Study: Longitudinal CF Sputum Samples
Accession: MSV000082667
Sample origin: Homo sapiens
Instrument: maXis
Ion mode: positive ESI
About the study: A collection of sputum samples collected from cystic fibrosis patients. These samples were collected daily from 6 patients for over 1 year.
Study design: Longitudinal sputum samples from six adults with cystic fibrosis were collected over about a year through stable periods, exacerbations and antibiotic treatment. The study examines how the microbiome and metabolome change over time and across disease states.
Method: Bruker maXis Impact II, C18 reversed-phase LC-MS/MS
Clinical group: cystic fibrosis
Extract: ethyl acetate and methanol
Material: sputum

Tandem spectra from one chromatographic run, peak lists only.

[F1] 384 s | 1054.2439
strong (>30%): 358.1699
medium (5-30%): 359.1699 471.2584 478.2896 525.2395 549.3267 562.2477 734.0068 835.9675 920.7294 990.0010 998.7474 1017.5191 1054.2527

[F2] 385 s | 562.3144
strong (>30%): 284.2388 330.2424 370.2387 387.2704
medium (5-30%): 116.0156 144.0088 162.0197 285.2234 292.8571 371.2390 388.2672 415.2633 433.2726 487.2752

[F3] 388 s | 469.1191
strong (>30%): 230.0789 423.1109 451.1089
medium (5-30%): 168.0820 182.0797 195.0264 212.0656 229.0993 256.0729 309.2205 381.2727 424.1145 452.1106 469.1146

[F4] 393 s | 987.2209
strong (>30%): 358.1687
medium (5-30%): 186.0578 359.1674 437.2072 471.2551 533.2968 555.8141 602.8085 683.3168 744.8335 781.5623 953.4648 966.9765 987.2283

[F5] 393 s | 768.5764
strong (>30%): 184.0708
medium (5-30%): 164.0143 185.0847 186.0812 193.0423 240.1492 308.1074 341.3045 625.5150 627.5401 628.5263 629.5566 686.8741 709.5209

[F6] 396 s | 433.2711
strong (>30%): 116.0134 284.2462
medium (5-30%): 86.9863 95.0848 116.0556 162.0230 226.2572 227.0864 240.1629 241.2010 285.2391 285.2667 370.2434 387.2679

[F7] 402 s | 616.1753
strong (>30%): 616.1782
medium (5-30%): 86.0999 138.0529 168.0676 254.2548 256.2658 264.2718 282.2765 339.2826 422.1883 439.1164 557.1603 558.1711 614.1769

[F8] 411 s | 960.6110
strong (>30%): 339.2882 480.3072 482.3588
medium (5-30%): 104.1050 340.2928 462.2969 463.2999 481.3096 483.3614 522.3534 523.3576
weak (<5%): 308.2948 419.2536 438.2952

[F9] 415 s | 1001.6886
strong (>30%): 480.3414 522.3539
medium (5-30%): 204.0815 274.0876 366.1429 480.4818 502.3284 504.3609 523.3532 562.2463 630.6119 657.2249 998.2777 1001.7000

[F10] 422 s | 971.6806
strong (>30%): 508.3737
medium (5-30%): 464.3116 506.3206 509.3761
weak (<5%): 104.1048 365.3036 465.3157 508.2720 510.3595 530.3498

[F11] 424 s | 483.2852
strong (>30%): 443.2521
medium (5-30%): 104.1033 155.0073 176.9908 184.0691 198.9656 292.2930 310.3097 339.2871 340.2881 425.2338 444.2570 459.2168 477.2268

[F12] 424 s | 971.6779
strong (>30%): 464.3130 506.3605 508.2796 508.3730 510.3481
medium (5-30%): 104.1052 348.2201 364.2841 447.2990 507.3601 509.2748 509.3651 549.3834 614.3419

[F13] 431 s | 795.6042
strong (>30%): 184.0727
medium (5-30%): 185.0758 605.5490 606.5513 607.5516
weak (<5%): 109.1007 341.2956 608.5548 655.5598 764.4243 795.6080

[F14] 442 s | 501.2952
strong (>30%): 461.2615
medium (5-30%): 341.3002 361.2704 443.2526 462.2648 477.2189 495.2397
weak (<5%): 145.9956 339.2851 342.3093 381.2951

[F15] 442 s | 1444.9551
strong (>30%): 482.3220 963.6349
medium (5-30%): 483.3287 524.3615 964.6378 965.6429
weak (<5%): 341.3012 464.3310 465.3153 465.3564 484.3242 525.3668 829.6756

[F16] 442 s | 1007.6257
strong (>30%): 524.3687
medium (5-30%): 341.3022 482.3207 483.3299 525.3714 526.3746
weak (<5%): 104.1055 184.0712 464.3114 506.3609

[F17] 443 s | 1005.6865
strong (>30%): 524.3686 525.3757
medium (5-30%): 341.3027 482.3241 526.3756
weak (<5%): 104.1058 184.0704 506.3584

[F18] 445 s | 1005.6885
strong (>30%): 482.3200 524.3662 525.3733
medium (5-30%): 184.0723 339.2865 341.3033 366.1403 464.3082 513.1871 526.3115 526.3803 546.3501 990.8544
weak (<5%): 483.3326

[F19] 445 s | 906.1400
strong (>30%): 627.5316 628.5422
medium (5-30%): 184.0724 248.1490 283.0168 435.7541 507.4733 528.2056 629.5548 630.5511 631.5705 832.6282 847.4501 891.3049

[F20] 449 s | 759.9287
strong (>30%): 184.0714
medium (5-30%): 168.0678 185.0713 204.0845 274.0919 313.2731 339.2850 340.2870 366.1368 577.5164 578.5214 615.5637 757.5580
weak (<5%): 292.1020

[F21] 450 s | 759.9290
strong (>30%): 184.0711
medium (5-30%): 185.0803 204.0862 274.0917 275.0920 292.0999 339.2873 366.1336 367.1433 520.5112 521.5089 577.5166 615.5588 756.5455

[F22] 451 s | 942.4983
strong (>30%): 274.0877 292.1026 366.1364 657.2414
medium (5-30%): 120.0795 302.1145 367.1431 520.5072 520.5464 521.5107 550.3810 569.2220 572.3686 844.6071

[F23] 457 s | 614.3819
strong (>30%): 138.0534 168.0638 204.0863 264.2668 366.1370 520.5061
medium (5-30%): 126.0538 144.0614 186.0761 265.2707 282.2779 502.5031 504.5005 521.5128

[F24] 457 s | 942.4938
strong (>30%): 366.1362 657.2355
medium (5-30%): 204.0842 274.0859 292.1076 367.1389 368.1576 454.1444 520.5048 538.5229 658.2489 690.2332 731.2615 844.6185

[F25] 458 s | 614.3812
strong (>30%): 138.0530 168.0638 204.0853 264.2683 520.5062
medium (5-30%): 126.0534 186.0745 252.2675 265.2703 282.2806 366.1352 502.4977 503.5020 521.5076

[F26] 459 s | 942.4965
strong (>30%): 274.0891 366.1406 520.5008 657.2322
medium (5-30%): 186.0816 204.0830 292.1009 367.1409 494.3640 522.5098 528.1954 539.5125 569.2224 939.4944

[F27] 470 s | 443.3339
strong (>30%): 443.3311
medium (5-30%): 130.0640 137.1342 191.0345 227.0082 228.9792 281.1470 289.1718 339.2238 349.3182 362.2631 427.3648

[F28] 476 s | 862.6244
strong (>30%): 184.0712 601.5211 603.5322 604.5361 605.5473
medium (5-30%): 120.0805 264.2664 265.2596 283.0194 335.2685 520.5010 602.5327 606.5510
weak (<5%): 185.0750

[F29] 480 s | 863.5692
strong (>30%): 184.0736 603.5346 604.5375 605.5488
medium (5-30%): 264.2980 267.2710 350.1711 361.2753 507.2725 520.5151 521.5130 601.5196 602.5128 606.5491

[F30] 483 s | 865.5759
strong (>30%): 184.0715 603.5303 604.5405 605.5464
medium (5-30%): 86.0948 261.0352 264.2679 265.2492 267.2554 341.3011 520.5083 601.5210 602.5259 606.5518

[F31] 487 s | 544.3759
strong (>30%): 319.1086 375.1721
medium (5-30%): 263.0479 284.2646 285.2980 320.1130 341.3235 373.3677 376.1739 390.3609 431.2292 432.2394 487.2910 544.3773

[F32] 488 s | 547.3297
strong (>30%): 319.1080 375.1711
medium (5-30%): 320.1104 376.1743 431.2379
weak (<5%): 95.0862 184.0652 263.0406 265.0490 372.3552 373.3607 432.2367 487.3013 487.3379

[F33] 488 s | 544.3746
strong (>30%): 319.1091 375.1723
medium (5-30%): 263.0417 372.3632 390.3747 391.3817 431.2344 432.2388 487.2989
weak (<5%): 236.1332 341.3212 342.3226 376.1671 393.1847

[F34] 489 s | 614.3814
strong (>30%): 138.0541 168.0645 204.0860 264.2664 520.5071
medium (5-30%): 126.0526 139.0572 144.0663 186.0754 265.2732 282.2790 366.1390 502.4956 521.5084

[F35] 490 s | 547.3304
strong (>30%): 319.1081 375.1725
medium (5-30%): 263.0477 320.1093 376.1743 377.1723 431.2337 487.2972 509.2785
weak (<5%): 337.1166 393.1774 432.2286 488.2992 531.2759

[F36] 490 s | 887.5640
strong (>30%): 184.0717 627.5325
medium (5-30%): 95.0848 203.1805 283.0201 341.3049 342.3046 398.2316 431.2308 625.5197 628.5366 629.5438 885.5566
weak (<5%): 887.5654

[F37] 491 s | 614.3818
strong (>30%): 138.0533 168.0649 204.0861 264.2677 520.5078
medium (5-30%): 126.0528 139.0583 186.0721 265.2700 366.1395 502.4992 503.4944 504.5052 521.5157

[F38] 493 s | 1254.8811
strong (>30%): 768.5942 769.5970 772.6165
medium (5-30%): 136.0567 184.0733 366.1394 764.5478 767.5291 770.5955 773.6486 794.6006 807.5539 813.7177 1249.7507

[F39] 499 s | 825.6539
strong (>30%): 184.0713
medium (5-30%): 185.0753 821.6213 822.6298 823.6360 825.6516
weak (<5%): 288.1700 336.2477 338.2622 367.1327 424.7953 673.7110 758.5403 796.6238

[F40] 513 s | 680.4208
strong (>30%): 184.0703 495.2696
medium (5-30%): 344.7382 439.2032 495.4070 505.2446 536.4921 538.5266 551.3259 607.3945 608.3859 677.3936 678.4199 678.4719

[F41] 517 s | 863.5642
strong (>30%): 184.0722 603.5349 605.5447
medium (5-30%): 123.1169 185.0789 264.2652 283.0178 361.2634 391.3151 601.5228 602.5192 604.5357 606.5470 719.6228

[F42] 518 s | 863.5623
strong (>30%): 184.0742 603.5320 605.5513
medium (5-30%): 169.1990 185.0798 265.2517 283.0149 389.3033 503.1933 601.5083 602.5248 604.5381 606.5419 721.6417

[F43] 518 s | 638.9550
strong (>30%): 581.2373 637.3033
medium (5-30%): 96.0537 169.0455 175.1338 185.0736 295.1443 389.2795 390.2549 447.2833 505.3359 525.1742 563.3748 582.2313

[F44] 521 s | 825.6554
strong (>30%): 184.0721
medium (5-30%): 185.0739 821.6285 822.6293 823.6300 825.6495
weak (<5%): 186.0771 763.5749 769.4706

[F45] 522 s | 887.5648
strong (>30%): 184.0717 627.5338 628.5382 629.5507
medium (5-30%): 185.0785 269.2238 283.0158 341.3041 630.5476 884.7448
weak (<5%): 284.0205 408.1961 604.5331 885.5569

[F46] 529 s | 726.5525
strong (>30%): 184.0720 337.2722 339.2866 542.4847 543.4941 666.4805
medium (5-30%): 335.2556 340.2970 363.2897 390.2722 392.2917 587.5397 667.4845 726.5604

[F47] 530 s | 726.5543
strong (>30%): 184.0714 337.2723 339.2852 542.4868 543.4927 666.4791 667.4843
medium (5-30%): 86.0922 146.9817 186.0754 340.2973 544.4988 587.5386 726.5604

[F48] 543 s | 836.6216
strong (>30%): 184.0722
medium (5-30%): 361.2704 776.5874 836.6190
weak (<5%): 185.0754 362.2757 363.2865 474.3688 475.3754 652.6047 653.5494 654.5469 695.6278 834.6386

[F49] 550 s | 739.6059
strong (>30%): 184.0717 381.2966
medium (5-30%): 382.3001
weak (<5%): 681.4833 683.4960

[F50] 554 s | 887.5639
strong (>30%): 184.0724 627.5290
medium (5-30%): 283.0189 341.3047 628.5361 629.5508 714.5376 884.7379
weak (<5%): 173.1149 381.1827 425.1788 852.6516 883.7250 885.5403

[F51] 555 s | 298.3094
strong (>30%): 102.0895 298.3114
medium (5-30%): 103.0897 116.1062 137.0962 159.0928 175.9624 198.1837 200.2036 228.2353 242.2433

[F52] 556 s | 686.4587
strong (>30%): 184.0718 279.1218 335.1849 445.1801
medium (5-30%): 124.0447 149.0549 205.1201 219.1762 266.2083 280.1276 280.2755 313.2773 446.1998 501.2350

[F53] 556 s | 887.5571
strong (>30%): 184.0720
medium (5-30%): 81.0685 185.0745 283.0181 341.3027 627.5339 628.5395 628.5893 629.5476 630.5488 883.7410 884.7314 884.7744 885.7444

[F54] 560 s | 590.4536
strong (>30%): 104.1037 184.0728 590.4554
medium (5-30%): 86.0912 105.1159 125.0016 133.1026 135.1075 181.0224 181.0527 240.1007 587.5489 588.5572 588.6476

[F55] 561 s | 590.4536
strong (>30%): 181.0240 184.0725 240.0983 590.4542
medium (5-30%): 104.1056 105.1116 124.9992 185.0766 240.1291 587.5489
weak (<5%): 111.1123 126.0502 455.3829 572.4448

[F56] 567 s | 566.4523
strong (>30%): 104.1049 184.0719 282.2755 310.3104 566.4546
medium (5-30%): 124.9959 143.0116 185.0733 281.2883 283.2793 299.3113 309.3248 311.3141 327.3382

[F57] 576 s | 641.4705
strong (>30%): 280.1505
medium (5-30%): 149.0942 174.1301 184.0693 216.1196 234.1527 235.1503 262.1450 281.1540 344.1808 427.0745 477.3136 478.3240 547.4276

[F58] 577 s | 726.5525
strong (>30%): 184.0720 337.2731 339.2882 361.2720 542.4906 666.4824
medium (5-30%): 185.0742 186.0768 338.2757 362.2770 392.2927 543.4941 587.5414 667.4823

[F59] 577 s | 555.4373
strong (>30%): 236.1267
medium (5-30%): 150.1253 165.0952 181.1284 197.0759 208.1320 234.1147 237.1288 255.1451 278.1361 334.1212 366.2646 402.2714 429.3853

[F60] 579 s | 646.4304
strong (>30%): 586.4022 646.4283
medium (5-30%): 216.1383 236.1334 244.1358 262.2432 280.1509 299.1678 300.2020 474.2953 535.3169 587.4093 590.4091 644.4045
